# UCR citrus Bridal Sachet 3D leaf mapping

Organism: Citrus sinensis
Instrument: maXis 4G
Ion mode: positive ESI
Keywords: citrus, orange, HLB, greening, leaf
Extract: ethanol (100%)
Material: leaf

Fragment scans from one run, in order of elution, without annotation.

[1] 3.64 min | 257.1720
257.1728 100
149.0213 12
239.0809 11
181.0594 10
203.0480 10
121.1061 8
224.1230 7
240.0723 7
210.0614 7
145.0292 6
180.1454 6
234.2091 6
217.0592 4
85.0259 4

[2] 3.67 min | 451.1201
451.1183 100
405.2134 44
209.0668 15
240.1112 12
325.0699 10
252.0674 8
307.1766 8
91.0382 8
227.1231 8
189.0512 7
193.1185 7
95.0888 7
158.9956 7
345.0405 7
346.9995 7
283.1054 7
299.0770 7
305.0425 7
420.2230 7
432.3070 7
175.0332 6
109.0293 6
265.8699 6
433.2643 6
138.0614 6
187.0774 6
205.1187 6
213.0635 6

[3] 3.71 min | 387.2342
387.2340 100
269.1371 3
235.1848 2
385.2233 2
303.1504 2
175.0944 2
369.2709 2
214.9499 2
84.9547 2
368.0889 2
175.0453 1
218.0411 1
368.2639 1
117.0951 1
351.2585 1
177.0556 1
233.0992 1
385.1029 1
368.2875 1
373.3916 1
252.1425 1
263.0056 1
134.0321 1
254.0389 1
291.1441 1
361.0518 1
175.9322 1
321.0104 1

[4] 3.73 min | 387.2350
387.2345 100
261.0000 1
283.0792 1
175.9985 1
207.0659 1
378.1620 1
269.1299 1
385.0421 1
385.2810 1
258.1266 1
272.0887 1
277.1053 1
311.1854 1
343.2537 1
188.0203 1
218.8988 1
313.0927 1
194.9964 1
289.0875 1
160.9525 1
213.1435 1
385.1426 1

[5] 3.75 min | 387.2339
387.2355 100
269.1266 5
206.0294 3
385.2929 3
133.0984 3
207.0706 2
177.0749 2
284.1424 2
368.2780 2
376.1425 2
127.0135 2
89.0610 2
364.0040 1
367.2412 1
385.2408 1
102.0846 1
195.1375 1
384.7113 1
341.0947 1
384.1870 1

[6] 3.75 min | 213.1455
213.1419 100
137.1044 13
97.0981 11
147.9772 11
167.0072 10
199.0807 9
139.0723 9
124.1183 8
195.1302 7
140.9527 7
162.0008 6
195.1046 5

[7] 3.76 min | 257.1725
257.1696 100
255.1530 14
113.1039 8
187.1440 7
133.0849 6
248.9154 5
95.0074 5
241.1465 4
197.1561 4
229.0578 4
238.1759 4
244.9992 4
135.0032 4
203.1464 4
219.0527 3
245.0692 3
239.1493 3
227.1394 3

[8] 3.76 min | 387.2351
387.2344 100
385.2880 8
147.1207 7
385.2081 5
341.1672 5
104.0563 5
304.6662 5
337.0692 5
289.1084 4
179.0860 4
133.0869 4
269.1380 3
368.2509 3
377.0700 3
147.0335 3
204.1154 3
232.9942 3
255.0622 3
177.0557 2
209.0778 2
278.9737 2
304.0591 2
361.0553 2
167.0741 2
382.1156 2
383.0748 2

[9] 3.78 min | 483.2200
483.2216 100
281.1419 10
271.2254 10
76.0395 8
247.0144 8
376.1544 8
385.2068 8
81.0697 7
480.2164 7
235.1263 7
282.1569 7
275.1614 6
329.1643 6
358.0848 6
198.8287 6
257.0751 6
99.9850 5
148.8954 5
219.1714 5
358.1223 5
481.2967 5
169.0060 5
262.0485 5
276.8893 5
302.9895 5
307.2024 5
437.2263 5
257.0477 5

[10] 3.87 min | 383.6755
383.6745 100
374.6715 17
368.6742 10
369.1722 4
369.6738 3
354.6751 3
365.6713 3
375.1614 3
361.1689 2
363.1736 2
327.6874 2
171.0756 2
260.1399 2
379.1790 2
217.0944 2
244.0643 2
268.1302 2
335.2260 2
120.0823 1
295.0610 1
334.1233 1
123.1181 1
361.6893 1
376.1685 1
175.1231 1
242.1183 1
341.1465 1
223.0803 1

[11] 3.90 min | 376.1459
376.1454 100
130.0637 18
262.1019 5
374.1538 5
269.1093 4
260.1115 4
234.7636 4
366.1100 4
357.1145 4
152.0730 4
232.0751 4
326.2115 4
79.0423 3
359.0976 3
283.0504 3
225.0521 3
295.0508 3
340.1422 3
115.0638 3
212.1398 3
173.0223 3
312.1219 3
374.2416 3
117.0581 3
231.0755 3
344.1286 3
186.0675 3
362.1504 3

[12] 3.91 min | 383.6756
383.6730 100
361.1690 8
374.6763 8
369.6765 7
381.2223 5
236.0243 5
196.0732 5
157.0609 5
360.6981 5
337.8909 4
130.0379 4
304.1405 4
352.1696 4
294.0609 4
354.6719 4
264.1291 4
265.0326 4
325.1606 4
346.6643 4
204.1475 4
195.9914 3
301.1432 3
227.1614 3
327.1280 3
333.1604 3
130.0626 3
163.0016 3
176.1355 3

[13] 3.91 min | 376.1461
376.1444 100
130.0654 25
266.0798 7
181.0334 4
216.9127 4
261.0939 4
353.0341 4
353.1427 4
211.0623 4
353.0922 4
130.0256 3
249.0865 3
331.1536 3
223.0790 3
240.0811 3
156.0776 3
283.1085 3
293.1356 3
299.1036 3
362.1458 3
245.0416 3
247.0692 3
131.0672 3
201.1654 3
294.0500 3
241.0844 2
167.0825 2
312.0617 2

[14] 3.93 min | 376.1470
376.1465 100
130.0645 28
240.1035 6
235.1487 6
241.1037 4
249.9659 4
365.1616 4
312.1133 3
303.1012 3
304.1006 3
374.1616 3
111.0787 3
131.0676 3
209.0871 3
307.1070 3
81.0665 3
167.0384 3
170.0621 3
243.0691 3
339.1086 3
249.0943 3
314.0904 3
279.0381 2
287.0509 2
362.1533 2
366.1478 2
127.0371 2
253.9250 2

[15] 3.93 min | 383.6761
383.6757 100
374.6632 27
130.0638 16
213.1428 13
314.9441 13
305.1073 12
351.1056 12
375.1681 12
175.1302 12
121.0599 11
188.1058 11
246.0271 11
239.0860 10
326.1607 10
335.1208 10
171.0628 9
368.6583 9
351.6586 9
353.1627 9
365.0563 9
370.2626 9
313.0643 8
370.0908 8
169.0733 8
320.0973 7
161.0127 7
232.1604 7
252.0736 7

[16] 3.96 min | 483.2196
483.2199 100
215.1821 21
481.1665 16
85.0288 13
192.0826 13
369.0442 13
413.8312 13
321.1626 13
149.0074 11
173.1252 11
161.1041 11
295.1742 10
361.1643 10
127.0396 10
133.0976 10
288.1166 10
376.1532 10
481.2671 10
111.0819 9
165.0845 9
202.1024 9
431.4082 9
480.2094 9
189.0364 9
226.1661 8
297.0912 8
301.2007 8
316.2664 8

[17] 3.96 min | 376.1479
376.1458 100
130.0650 30
313.1066 18
95.0847 14
143.0052 14
250.0870 13
293.1322 13
163.1286 11
249.9860 10
204.0641 10
301.1066 10
312.9970 10
316.0530 10
374.2121 10
160.9935 9
226.8932 8
215.0910 8
245.1532 8
369.0949 8
146.0651 7
282.9417 7
346.1328 7
314.0932 7
328.9269 7
299.1046 7
349.1196 7
165.0510 6

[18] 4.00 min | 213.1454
213.1442 100
187.1507 12
153.1308 10
95.0794 10
195.1207 6

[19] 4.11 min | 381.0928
381.0977 100
351.0501 23
292.1090 22
330.9017 16
142.1263 15
95.0857 14
117.0839 14
327.9806 14
127.0404 13
115.0714 12
198.9937 10
229.0851 10
352.9091 10
379.1866 10
299.0907 10
98.9774 9
321.1418 9
155.0677 9
360.1777 9
367.0962 9
180.9813 8
248.9733 8
364.2357 8
352.1747 8
309.2165 7
237.0205 5

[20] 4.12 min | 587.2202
159.1187 100
177.1240 33
389.1628 22
201.1268 18
323.1844 16
117.0708 16
289.1621 15
147.1155 15
390.1560 15
237.9796 13
585.2151 12
177.0539 12
132.9816 11
185.1334 11
585.3717 11
195.0410 11
323.0996 11
181.0906 11
220.1067 11
370.0800 11
235.1229 10
240.1418 10
329.1818 10
584.2268 10
309.1510 9
499.6527 9
153.0616 9
560.2594 9

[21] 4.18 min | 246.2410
202.2048 100
74.9588 65
155.0234 50
155.1024 50
172.0930 50
184.2026 39
164.1494 37

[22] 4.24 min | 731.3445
731.3431 100
483.3478 9
277.1106 9
608.2485 9
125.1398 9
375.1760 8
729.3372 8
107.0856 8
471.3078 8
201.1582 8
453.0761 8
663.2787 8
115.0315 8
294.1477 8
253.1587 7
369.1202 7
529.0085 7
107.0445 7
175.0400 6
325.2678 6
361.0725 6
364.0182 6
577.1896 6
184.1113 6
193.1188 6
526.7333 6
485.3192 6
509.2654 6

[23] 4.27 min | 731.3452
731.3476 100
221.0825 14
269.1752 12
179.1413 8
633.2791 8
142.0821 7
569.2858 7
449.0249 7
325.1213 7
85.0305 6
182.1089 6
207.0618 6
383.1350 6
276.2046 6
728.3134 6
132.0061 6
729.3374 6
487.2161 6
570.3062 6
196.1398 5
135.1159 5
297.0508 5
729.8414 5
91.0396 5
452.0566 5
457.2280 5
347.0659 5
652.2294 5

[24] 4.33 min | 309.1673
309.1641 100
176.1167 10
291.2019 10
301.0552 10
217.1578 9
201.0399 9
202.1055 8
207.1306 8
239.1707 8
307.1811 8
200.8532 8
87.0794 7
208.0931 7
250.1538 7
260.9487 6
241.0603 6
249.0671 5
149.0062 5

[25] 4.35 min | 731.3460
731.3475 100
569.2868 10
207.0601 8
367.2436 8
728.3815 7
571.2957 6
150.0524 6
552.3055 6
639.2133 6
407.2390 6
293.2069 5
374.1689 5
448.1945 5
633.2911 5
635.2869 5
269.1741 5
461.0085 5
593.2405 5
107.0866 5
167.1241 5
198.0320 5
237.0850 5
141.0552 4
179.1056 4
241.0321 4
375.1537 4
494.7057 4
332.0436 4

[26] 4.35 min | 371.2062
371.2030 100
126.0536 9
110.9695 9
188.9780 8
273.0968 8
333.1143 8
214.0811 8
149.0113 7
171.0098 7
177.0911 7
369.2266 7
167.0289 6
293.1335 6
317.0642 6
369.1801 6
339.1070 6
244.0954 6
343.0755 6
298.1735 6
241.0777 5
330.0902 5
311.0627 5
102.0895 5
233.0307 5

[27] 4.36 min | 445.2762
445.2766 100
443.2567 6
389.1332 2
211.9252 2
332.0102 1
118.0979 1
179.0755 1
425.6550 1
426.3156 1
435.1673 1
436.6857 1
206.1265 1
249.0574 1
343.1642 1
383.6692 1
421.6586 1
210.0830 1
136.1010 1
150.0447 1
160.9914 1
344.1872 1
117.0862 1
443.3341 1
234.1676 1
320.0849 1
439.2451 1
315.0437 1
429.2051 1

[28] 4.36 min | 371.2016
371.2071 100
177.0530 17
325.1086 14
226.0952 12
314.0721 12
186.0535 11
191.0256 11
339.1589 11
244.0989 9
354.1542 9
236.0809 8
243.0221 8
323.0515 8
324.9270 8
131.0034 8
149.0992 8
352.0985 8
150.0048 7
209.1532 7
177.0032 7
300.9229 6
215.9767 5
323.1617 5
257.1053 5
268.9829 5
360.0945 4

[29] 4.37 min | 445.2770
445.2764 100
443.2634 6
433.1805 2
296.1898 2
437.1798 2
118.0949 2
355.3883 2
275.0414 2
298.2780 1
263.1578 1
368.0932 1
369.9909 1
405.0208 1
409.1596 1
130.0936 1
229.1552 1
120.0847 1
231.1582 1
387.2265 1
411.2138 1
161.1278 1
427.3121 1
176.1348 1
442.3246 1
426.7692 1
355.2270 1
389.1359 1
425.2767 1

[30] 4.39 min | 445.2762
445.2737 100
443.2613 5
399.1826 4
251.1250 4
371.2293 3
207.0616 3
429.0820 3
225.0579 3
283.0617 3
355.1624 3
117.0637 3
311.0525 3
288.0489 2
301.1177 2
434.9625 2
224.9817 2
284.9266 2
234.1800 2
426.2107 2
85.0636 2
427.1977 2
189.0506 2
358.9269 2
426.8442 2
164.0616 2
314.2475 2
430.9042 2
216.0606 1

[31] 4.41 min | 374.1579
199.1300 100
325.1191 54
374.1612 30
333.1168 23
139.0721 23
244.0945 21
314.0788 19
318.1085 13
194.1261 10
231.0838 9
158.9993 9
293.1297 9
328.9602 9
197.0564 9
371.6876 9
149.0066 8
342.0677 8
355.1860 8
306.9069 8
111.0450 8
126.0623 8
220.0583 7
228.0559 7
284.8523 7
165.0861 7
202.0942 7
219.0521 7
97.0032 6

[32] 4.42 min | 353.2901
85.0654 100
177.1463 76
103.0741 49
121.0858 20
87.0845 15
165.0282 9
279.0989 7
328.0191 7
139.0954 7
312.9402 7
86.0878 6
122.0556 5
137.0965 5
189.0272 5
292.1935 5
339.1817 5
145.0503 5
278.0631 5
305.1619 5
335.2554 5
178.1440 5
219.0428 4

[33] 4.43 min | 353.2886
85.0654 100
177.1473 46
238.9523 14
137.0983 12
348.1405 12
130.9974 12
304.1061 11
87.0988 10
121.0824 10
336.0586 9
120.0831 8
326.8849 8
331.9472 8
346.0035 8
75.0666 8
123.1225 8
219.1376 8
119.0810 7
221.0688 7
235.0374 7
351.0895 7
178.1528 6
219.0583 5
177.0085 4

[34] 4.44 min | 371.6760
371.6756 100
285.1376 15
349.6582 14
343.0780 11
326.6520 9
340.6530 9
145.0692 8
328.1522 8
299.1513 8
314.1553 8
199.1265 7
298.1406 7
237.1059 7
184.0925 7
205.0284 7
354.1667 7
327.1512 6
185.0882 5
264.1360 5
350.1560 5
304.1103 5
116.0511 5
271.1242 5
312.1434 5
220.8661 5
308.2483 5
353.6725 5
215.0570 4

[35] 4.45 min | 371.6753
371.6751 100
343.0850 34
340.6566 14
327.6519 13
305.1357 9
358.0966 9
326.6599 7
349.6708 7
327.0408 6
153.0141 5
181.0132 5
315.0668 5
231.0743 5
235.1105 4
344.0844 4
345.0972 4
194.0972 4
299.0666 4
145.0453 4
228.0820 4
232.0231 4
240.0477 4
281.0499 4
350.1969 4
303.1430 4
359.0875 4
362.6785 4
363.1737 4

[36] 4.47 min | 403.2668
403.2657 100
401.2499 10
275.8968 3
99.9880 3
374.0290 3
269.0665 3
258.1104 2
279.1014 2
284.6865 2
180.0690 2
218.9463 2
181.0875 2
283.9183 2
302.9387 2
304.9487 2
346.1037 2
246.1342 2
123.1189 1
215.9394 1

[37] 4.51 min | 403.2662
403.2659 100
401.2521 15
185.1153 5
385.2192 4
322.2462 4
121.0931 4
99.0834 3
181.0905 3
246.1172 3
319.0654 3
344.8189 3
217.1101 3
97.0382 3
201.1556 2
244.9902 2
324.1443 2
341.1931 2
223.0962 2
281.0126 2
232.1262 2
315.8842 2
401.1358 2
177.1130 1
330.1234 1
313.0604 1

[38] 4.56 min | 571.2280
571.2265 100
323.1742 38
159.1155 29
117.0691 14
177.1248 7
324.1754 7
160.1202 5
305.1655 4
147.0509 4
306.1812 4
127.0414 4
131.0831 3
527.2468 2
105.0169 2
569.2897 2
118.0722 2
389.1611 2
159.0334 2
323.1391 2
109.0286 2
127.0202 2
267.1355 2
115.0542 2
145.0415 2
175.1114 2
305.1374 2
142.0769 2
119.0834 2

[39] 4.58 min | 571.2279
571.2284 100
323.1739 21
159.1153 19
569.2914 8
117.0687 7
177.1254 6
324.1786 5
160.1198 4
147.0577 2
305.1650 2
527.2340 2
159.0315 1
267.1402 1
389.1663 1
129.0681 1
115.0524 1
148.0540 1
201.1269 1
85.0261 1
87.0099 1
306.1675 1
116.0644 1
118.0694 1
334.1944 1
127.0522 1
371.1443 1
85.0364 1
129.0075 1

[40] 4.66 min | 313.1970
313.1979 100
311.1800 10
213.0705 9
311.2225 7
143.0936 7
167.1114 7
149.0556 6
288.0515 6
154.0852 6
211.1167 5
121.0598 4
278.9343 3

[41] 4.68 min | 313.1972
313.1954 100
81.0699 8
79.0531 7
183.1133 6
176.9988 6
201.0734 6
245.0673 6
145.0583 5
151.0735 5
149.0627 5
266.1562 5
275.0979 5
311.1789 5
265.1620 4
276.2112 3
279.0996 3
159.0657 3
210.9138 2

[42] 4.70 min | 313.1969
313.1988 100
83.0482 4
220.0244 4
236.2859 4
261.1629 3
209.1524 3
237.0329 3
294.2422 3
183.1786 3
119.0300 3
167.0052 3
183.1039 3
102.0911 3
143.0892 3
118.0916 3
203.1007 2
257.0787 2
311.1295 2

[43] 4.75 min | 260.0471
224.0642 100
225.0454 99
260.0472 75
226.0432 50
195.0334 50
227.0365 41
223.0648 41
186.0286 40
149.0441 15
243.0009 13
209.0066 12
228.0291 11
158.0276 11
208.0367 10
236.0032 10
192.9978 9
229.0150 9
221.9317 8
169.0327 8
159.0309 7
224.9093 7
253.0175 7
187.0351 7
167.0491 7
230.0174 7
196.0281 6
241.0174 6
75.0282 6

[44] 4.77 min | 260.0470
226.0404 100
225.0453 95
260.0472 82
224.0624 81
223.0625 40
195.0333 35
227.0398 35
186.0314 23
167.0592 21
215.0920 19
158.0265 15
209.0108 12
228.0357 12
215.9921 11
210.0225 11
158.0516 10
230.2703 10
208.9650 9
75.0245 9
172.0334 9
167.0054 8
243.0087 8
125.0576 8
187.0240 8
248.0615 8
169.0326 7
184.9835 7
226.9553 7

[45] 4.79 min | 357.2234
357.2249 100
231.1434 14
261.1010 14
127.0727 14
329.0710 14
209.1137 13
181.0934 13
202.1108 13
257.0203 12
238.0292 11
355.2122 10
304.2418 10
315.0437 10
237.1441 9
204.9985 8
243.9024 8
257.9807 8
355.2833 8
164.9068 7
274.1044 7
321.2223 7
330.0672 5
287.1150 5

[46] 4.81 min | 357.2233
357.2222 100
227.1228 17
329.0739 17
153.0552 16
317.0515 15
266.0966 12
249.0914 10
355.0745 10
169.0138 10
121.0684 9
133.0600 9
123.1120 8
285.1746 8
286.0219 8
315.0411 7
217.0744 7
241.0781 7
252.0483 5

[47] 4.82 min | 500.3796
117.0912 100
483.3578 79
175.1304 71
500.3834 59
233.1754 30
349.2612 18
291.2244 18
485.3550 16
226.1561 15
435.7685 14
445.0397 14
337.1083 13
265.1669 13
410.1165 13
395.0547 13
484.3559 12
209.0430 11
301.7118 11
263.1531 11
296.9060 11
400.0987 10
410.9799 10
233.1994 9
179.0463 8
425.2854 8
484.7192 8
227.1042 7
300.0259 7

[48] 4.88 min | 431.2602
431.2593 100
373.1234 21
133.0823 11
215.0974 11
395.6885 11
411.1377 10
281.0142 9
281.2057 9
314.9836 9
314.0662 7
346.0875 7
429.2763 7
147.1154 6
394.9589 6
426.2166 5
367.2249 5
420.0658 5
287.0228 4
391.0255 4

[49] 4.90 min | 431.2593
431.2610 100
359.6796 12
313.0362 9
388.0853 9
429.2844 8
310.0548 8
215.0213 7
429.2354 6
117.0775 6
341.0361 6
364.8896 6
374.0230 6
373.1298 5
371.9651 5
302.9616 5
379.0303 4
213.1288 4
313.2368 4
345.0848 4
237.0208 4
373.1946 3
325.9891 3
428.9166 3
287.1154 3

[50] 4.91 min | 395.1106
393.2098 100
209.1251 49
307.3228 41
245.1015 38
324.9577 36
365.0709 36
299.0357 34
347.1620 31
392.1184 28
275.1991 25
132.9608 24
187.1111 24
349.0550 24
372.0263 24
211.0260 23
285.0197 23
337.0645 22
149.0040 21
213.1049 21
278.9607 20
303.0480 16
352.9673 16
380.0776 14
363.0189 13

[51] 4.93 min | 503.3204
503.3174 100
501.2987 20
175.1342 6
501.2487 6
263.0904 6
409.2324 5
273.9792 5
330.1930 4
116.0775 4
140.0685 4
467.1274 4
245.0797 4
432.1656 4
163.1364 4
461.9949 4
259.2595 3
382.1847 3
117.0923 3
427.1381 3
501.1581 3
221.1537 3
377.2296 3
